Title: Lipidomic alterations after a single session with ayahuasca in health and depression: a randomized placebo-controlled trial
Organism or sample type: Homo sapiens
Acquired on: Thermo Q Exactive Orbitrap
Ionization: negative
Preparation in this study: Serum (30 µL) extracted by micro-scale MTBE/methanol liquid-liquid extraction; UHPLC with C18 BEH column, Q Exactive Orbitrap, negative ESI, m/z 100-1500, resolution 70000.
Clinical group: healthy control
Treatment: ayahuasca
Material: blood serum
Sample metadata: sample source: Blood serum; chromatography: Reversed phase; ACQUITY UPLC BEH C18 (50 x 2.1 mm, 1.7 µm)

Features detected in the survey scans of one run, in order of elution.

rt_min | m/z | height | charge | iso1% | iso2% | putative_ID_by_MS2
0.15 | 426.879 | 5.3e5 | - | - | - |
0.17 | 133.014 | 7.3e5 | - | - | - | C4H5O5-
0.17 | 252.915 | 5.3e5 | - | - | - |
0.18 | 348.903 | 1.0e6 | - | - | - |
0.18 | 147.030 | 5.6e5 | - | - | - | C5H7O5-
0.27 | 123.902 | 6.0e5 | - | - | - |
0.30 | 137.028 | 5.7e5 | - | - | - |
0.31 | 520.844 | 5.1e5 | - | - | - |
0.37 | 412.874 | 8.7e5 | - | - | - |
0.38 | 424.856 | 5.5e5 | 1 | 26 | - |
0.39 | 346.879 | 2.0e6 | 1 | 18 | - |
0.42 | 434.861 | 4.9e5 | 1 | 33 | 25 |
0.44 | 313.931 | 6.3e6 | - | - | - |
0.44 | 235.953 | 2.8e6 | - | - | - |
0.44 | 295.920 | 5.1e5 | - | - | - |
0.46 | 314.929 | 1.2e6 | 1 | 11 | 9 |
0.46 | 315.927 | 6.9e5 | - | - | - |
0.48 | 392.907 | 6.4e5 | - | - | - |
0.50 | 469.885 | 6.8e5 | 1 | 32 | 22 |
0.53 | 391.908 | 2.4e6 | - | - | - |
0.54 | 373.897 | 5.7e5 | - | - | - |
0.61 | 380.033 | 9.5e5 | 1 | 21 | 14 |
0.61 | 355.978 | 7.1e5 | - | - | - |
0.61 | 374.895 | 6.4e5 | - | - | - |
0.63 | 468.282 | 1.5e6 | 1 | 25 | 7 |
0.63 | 143.108 | 1.3e6 | - | - | - | C8H15O2-
0.66 | 169.929 | 5.6e5 | - | - | - |
0.70 | 146.966 | 9.4e6 | - | - | - |
0.70 | 167.932 | 1.9e6 | - | - | - |
0.71 | 119.947 | 8.5e5 | - | - | - |
0.74 | 196.000 | 5.4e6 | - | - | - |
0.75 | 196.996 | 1.1e7 | - | - | - |
0.75 | 134.865 | 6.7e5 | - | - | - |
0.75 | 260.873 | 6.3e5 | - | - | - |
0.75 | 195.003 | 5.5e5 | - | - | - |
0.75 | 174.937 | 5.3e5 | - | - | - |
0.76 | 187.007 | 9.4e6 | 1 | 6 | 4 |
0.76 | 139.007 | 6.3e6 | 1 | 3 | 4 | C3H7O4S-
0.76 | 154.919 | 1.6e6 | - | - | - |
0.76 | 172.991 | 1.4e6 | - | - | - |
